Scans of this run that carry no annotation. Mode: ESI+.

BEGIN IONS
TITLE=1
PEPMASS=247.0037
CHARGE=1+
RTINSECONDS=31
82.9456 20
104.9928 100
END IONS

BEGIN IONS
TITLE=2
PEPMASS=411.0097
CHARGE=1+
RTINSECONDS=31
50.9831 6
82.9454 11
104.9928 100
106.9771 7
206.9230 6
247.0043 53
END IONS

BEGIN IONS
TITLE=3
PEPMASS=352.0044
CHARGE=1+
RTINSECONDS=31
104.9926 100
105.9960 33
299.2825 33
310.0484 32
END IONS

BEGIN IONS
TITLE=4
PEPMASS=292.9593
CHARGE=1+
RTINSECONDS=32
128.9536 100
END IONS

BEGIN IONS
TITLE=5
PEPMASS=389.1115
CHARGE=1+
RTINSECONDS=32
97.0085 93
104.9930 100
128.9232 73
374.7817 77
END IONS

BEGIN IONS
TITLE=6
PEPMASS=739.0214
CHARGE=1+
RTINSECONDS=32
67.1515 77
81.7375 76
82.1927 69
86.3501 60
186.9959 90
200.5886 74
247.0037 100
END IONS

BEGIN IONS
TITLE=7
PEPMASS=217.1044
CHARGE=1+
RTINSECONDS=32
51.4766 10
52.2064 10
55.6378 11
57.4468 12
59.1235 11
70.1296 12
75.4302 12
77.6840 12
149.2462 12
217.1043 100
END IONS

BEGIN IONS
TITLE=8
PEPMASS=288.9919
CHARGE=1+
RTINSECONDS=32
50.6457 16
54.2032 15
62.6817 16
63.1209 16
64.9783 100
92.4667 18
104.9926 62
241.7744 25
END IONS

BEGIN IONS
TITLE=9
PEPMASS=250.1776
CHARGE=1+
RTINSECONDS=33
80.0297 35
104.9935 39
124.0173 41
157.9084 42
227.0410 52
247.0121 46
250.1780 100
END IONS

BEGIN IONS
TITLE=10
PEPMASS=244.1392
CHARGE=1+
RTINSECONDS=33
101.0092 9
119.0192 100
137.0296 66
142.0350 65
160.0456 39
161.0408 6
161.0659 95
179.0763 82
184.0825 7
203.0526 5
END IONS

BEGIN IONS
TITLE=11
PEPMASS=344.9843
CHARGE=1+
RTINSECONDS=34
72.9743 5
104.9928 100
223.9349 6
261.0303 7
262.9816 24
340.2754 5
END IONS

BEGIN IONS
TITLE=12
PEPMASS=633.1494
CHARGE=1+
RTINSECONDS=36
51.9892 67
97.1192 100
163.0271 79
196.1889 95
227.1715 82
330.3770 79
END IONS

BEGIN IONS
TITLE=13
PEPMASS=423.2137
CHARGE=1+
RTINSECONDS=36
96.9499 79
98.0465 89
182.9043 96
311.3316 100
END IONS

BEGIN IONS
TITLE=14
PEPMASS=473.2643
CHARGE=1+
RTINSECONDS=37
59.0613 100
END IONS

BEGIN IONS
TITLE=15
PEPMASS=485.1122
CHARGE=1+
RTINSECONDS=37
57.0623 21
81.0884 28
82.9877 24
130.8747 25
256.1036 24
275.0381 27
485.1100 100
END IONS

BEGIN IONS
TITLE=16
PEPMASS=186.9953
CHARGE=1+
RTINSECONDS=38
104.9927 100
END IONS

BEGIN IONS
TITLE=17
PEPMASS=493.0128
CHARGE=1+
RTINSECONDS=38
64.0710 8
80.0989 8
104.9926 100
186.9951 25
247.0044 60
267.2529 9
281.8453 10
292.7669 9
329.0069 12
475.2884 9
END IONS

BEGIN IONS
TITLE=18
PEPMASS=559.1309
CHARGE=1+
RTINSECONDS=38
51.7106 23
96.3779 34
286.1033 40
400.9438 34
559.1301 100
END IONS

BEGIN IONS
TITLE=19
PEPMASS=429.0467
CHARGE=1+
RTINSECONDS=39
91.0580 79
234.1777 76
359.0319 100
427.4695 75
END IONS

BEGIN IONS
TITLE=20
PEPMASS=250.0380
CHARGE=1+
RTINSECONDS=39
80.0173 41
110.0589 49
139.1137 36
227.0213 100
229.0011 65
END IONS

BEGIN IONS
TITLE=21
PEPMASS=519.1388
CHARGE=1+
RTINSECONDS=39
51.0197 48
53.0118 48
65.9815 49
82.0761 55
158.0618 62
167.0551 66
279.8906 68
317.7650 53
437.1891 100
462.1365 62
END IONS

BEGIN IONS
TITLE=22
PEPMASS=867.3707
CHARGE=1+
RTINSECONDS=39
79.9019 61
123.8329 66
197.8863 76
207.7867 62
453.1685 100
END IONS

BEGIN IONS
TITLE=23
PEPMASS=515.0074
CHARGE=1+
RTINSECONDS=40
72.0868 6
104.9927 83
124.8491 6
177.2287 6
186.9954 100
257.7839 7
268.9986 39
377.3279 7
415.8690 8
END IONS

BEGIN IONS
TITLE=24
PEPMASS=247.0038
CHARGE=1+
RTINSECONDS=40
64.8435 3
80.8088 2
82.7502 3
82.9453 6
103.6331 3
104.9927 100
203.9626 3
END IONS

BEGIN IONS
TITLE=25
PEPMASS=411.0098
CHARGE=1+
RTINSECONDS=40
102.1311 7
104.9928 100
168.8112 8
247.0036 54
END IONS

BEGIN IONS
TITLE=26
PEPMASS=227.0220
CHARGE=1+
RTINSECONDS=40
62.9826 100
121.0167 22
139.0269 22
144.0321 44
144.9858 8
162.0430 29
163.0627 17
167.0549 10
181.0744 21
211.9407 7
END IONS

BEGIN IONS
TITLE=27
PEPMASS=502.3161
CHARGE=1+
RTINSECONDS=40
88.1127 100
117.0695 24
195.8848 23
198.1737 23
249.8951 21
402.8571 25
END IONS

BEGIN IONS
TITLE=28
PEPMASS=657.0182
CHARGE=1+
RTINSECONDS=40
151.1848 79
164.2129 75
247.0026 100
329.0083 99
386.8840 80
391.7853 81
457.2723 88
603.4210 89
END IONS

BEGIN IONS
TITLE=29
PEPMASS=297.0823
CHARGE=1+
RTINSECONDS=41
91.0576 35
114.9437 20
144.0710 19
202.9518 21
225.0431 26
267.0005 22
281.0517 40
283.0298 100
END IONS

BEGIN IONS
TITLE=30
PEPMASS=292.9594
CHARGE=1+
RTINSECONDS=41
53.6122 4
59.6720 4
78.4011 5
128.9536 100
197.6382 5
262.2125 5
END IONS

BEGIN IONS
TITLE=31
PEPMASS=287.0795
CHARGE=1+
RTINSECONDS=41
62.9825 67
204.9925 73
227.0220 100
227.0416 53
229.0004 60
END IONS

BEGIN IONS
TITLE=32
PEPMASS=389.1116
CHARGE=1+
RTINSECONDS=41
76.0408 39
97.1063 36
104.9927 100
131.0601 41
187.1328 36
END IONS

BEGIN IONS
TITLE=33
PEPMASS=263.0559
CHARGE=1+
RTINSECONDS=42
71.9945 8
104.9926 90
119.0192 73
137.0293 53
161.0657 78
179.0761 70
228.1970 9
247.7862 10
263.0567 100
END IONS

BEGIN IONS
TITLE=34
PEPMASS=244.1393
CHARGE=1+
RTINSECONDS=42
101.0091 9
119.0192 100
124.0251 4
137.0295 67
142.0350 57
160.0455 25
161.0659 78
179.0528 4
179.0765 73
202.0932 4
END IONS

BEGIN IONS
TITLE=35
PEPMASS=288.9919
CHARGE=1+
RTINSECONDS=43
64.9782 100
78.3478 18
79.3995 18
102.2200 18
104.9926 74
114.5998 19
183.7703 18
206.9897 34
END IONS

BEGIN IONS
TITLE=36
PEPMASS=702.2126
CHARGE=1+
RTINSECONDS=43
58.8989 78
216.8026 90
332.9943 94
643.5568 100
END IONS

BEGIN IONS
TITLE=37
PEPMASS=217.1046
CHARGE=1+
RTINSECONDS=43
99.9853 17
105.0486 17
110.1208 16
134.1788 18
165.0840 17
217.1044 100
END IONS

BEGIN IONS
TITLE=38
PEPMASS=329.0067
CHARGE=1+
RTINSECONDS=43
104.9927 100
185.0530 3
227.0221 9
247.0034 15
END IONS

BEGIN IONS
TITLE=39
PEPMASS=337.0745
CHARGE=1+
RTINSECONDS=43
138.0126 1
143.9804 2
162.1862 1
231.9769 2
258.7995 1
337.0748 100
END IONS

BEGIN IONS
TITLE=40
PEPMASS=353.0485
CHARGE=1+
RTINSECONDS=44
103.9520 29
110.1487 30
128.9538 100
144.0347 25
230.1399 27
END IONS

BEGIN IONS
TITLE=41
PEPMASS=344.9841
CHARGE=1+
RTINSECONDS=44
51.0566 5
94.9314 7
104.9927 100
261.0312 13
262.9817 23
END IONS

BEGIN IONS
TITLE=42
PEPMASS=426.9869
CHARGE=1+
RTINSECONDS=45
104.9927 81
133.0298 32
147.9167 33
216.7717 36
262.9807 100
333.1623 35
END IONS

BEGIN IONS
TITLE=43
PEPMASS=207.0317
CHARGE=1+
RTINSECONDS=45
142.0345 70
143.0364 91
160.0455 52
161.0472 100
END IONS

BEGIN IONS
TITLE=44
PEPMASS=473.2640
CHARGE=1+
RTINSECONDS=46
59.0613 100
END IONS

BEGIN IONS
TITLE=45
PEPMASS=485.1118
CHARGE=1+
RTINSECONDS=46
50.4995 44
51.9150 37
53.1092 38
53.3952 47
53.8363 38
82.8940 52
93.4277 48
109.7352 51
148.5518 50
485.1110 100
END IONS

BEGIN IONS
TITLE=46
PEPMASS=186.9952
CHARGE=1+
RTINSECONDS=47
104.9927 100
145.0978 3
END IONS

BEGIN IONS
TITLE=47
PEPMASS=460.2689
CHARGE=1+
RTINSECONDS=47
83.0497 4
111.0453 3
119.0858 100
135.0806 27
306.2469 3
END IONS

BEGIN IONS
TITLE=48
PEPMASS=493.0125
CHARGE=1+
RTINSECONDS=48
56.0829 25
104.9928 100
184.9109 25
188.1642 23
247.0042 62
272.1723 26
307.0163 23
441.9519 27
END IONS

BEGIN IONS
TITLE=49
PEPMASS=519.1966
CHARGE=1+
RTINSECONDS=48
78.8827 14
89.9287 14
91.0580 23
249.9218 17
299.0634 31
320.0723 17
437.1950 100
END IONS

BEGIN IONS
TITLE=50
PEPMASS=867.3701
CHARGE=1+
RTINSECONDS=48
453.1669 100
491.0813 11
649.7677 12
683.2896 10
END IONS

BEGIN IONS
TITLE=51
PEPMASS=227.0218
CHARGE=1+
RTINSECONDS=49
62.9826 100
69.0785 12
121.0169 67
139.0271 45
144.0322 82
162.0434 51
163.0625 25
181.0731 33
195.8765 13
227.0210 33
END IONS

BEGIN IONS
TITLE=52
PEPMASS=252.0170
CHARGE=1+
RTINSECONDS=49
90.2190 47
91.0312 49
105.7799 59
204.3564 61
209.6185 51
229.0013 100
END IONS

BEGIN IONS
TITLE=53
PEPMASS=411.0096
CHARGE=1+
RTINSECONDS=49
76.1065 12
77.9174 13
90.0264 13
104.9927 100
137.1411 14
139.1232 12
140.8366 12
237.2776 14
247.0040 48
367.7078 14
END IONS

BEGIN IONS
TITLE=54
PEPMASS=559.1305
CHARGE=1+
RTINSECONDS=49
57.0110 72
91.8668 91
93.0337 99
268.1159 100
END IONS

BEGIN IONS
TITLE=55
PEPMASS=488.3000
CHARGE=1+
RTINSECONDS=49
68.4074 29
74.0971 100
78.2330 26
81.7765 25
105.1574 30
159.0905 28
167.0145 29
END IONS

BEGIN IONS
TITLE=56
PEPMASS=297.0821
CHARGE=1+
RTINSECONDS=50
73.0478 5
80.0063 3
91.0579 28
225.0421 11
265.0195 4
266.9996 13
281.0505 28
283.0300 100
END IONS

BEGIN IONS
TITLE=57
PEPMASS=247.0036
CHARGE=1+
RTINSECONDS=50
59.5428 3
62.4663 3
68.7830 3
96.4322 3
96.5700 3
104.9928 100
124.0872 4
129.4841 3
130.4915 4
136.8099 4
END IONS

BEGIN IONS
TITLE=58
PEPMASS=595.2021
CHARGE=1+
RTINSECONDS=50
57.9487 54
59.0612 100
73.0441 52
140.1055 61
235.9039 68
580.6665 74
END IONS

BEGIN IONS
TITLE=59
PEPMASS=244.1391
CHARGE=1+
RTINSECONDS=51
101.0090 9
119.0192 100
124.0247 5
137.0295 61
142.0350 67
160.0454 33
161.0659 80
179.0532 4
179.0763 83
184.0816 5
END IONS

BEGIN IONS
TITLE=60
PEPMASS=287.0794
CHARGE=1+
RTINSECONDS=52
62.9825 81
66.8906 34
126.9200 38
204.9934 81
227.0210 100
229.0005 56
END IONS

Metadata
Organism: Homo sapiens
Instrument: Thermo Scientific Q Exactive Orbitrap
Treatment: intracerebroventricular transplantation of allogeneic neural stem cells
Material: cerebrospinal fluid
Time: 12 months after transplantation
Method: lipidomics positive mode
Clinical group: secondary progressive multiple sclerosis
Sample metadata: time group: FU12
Study: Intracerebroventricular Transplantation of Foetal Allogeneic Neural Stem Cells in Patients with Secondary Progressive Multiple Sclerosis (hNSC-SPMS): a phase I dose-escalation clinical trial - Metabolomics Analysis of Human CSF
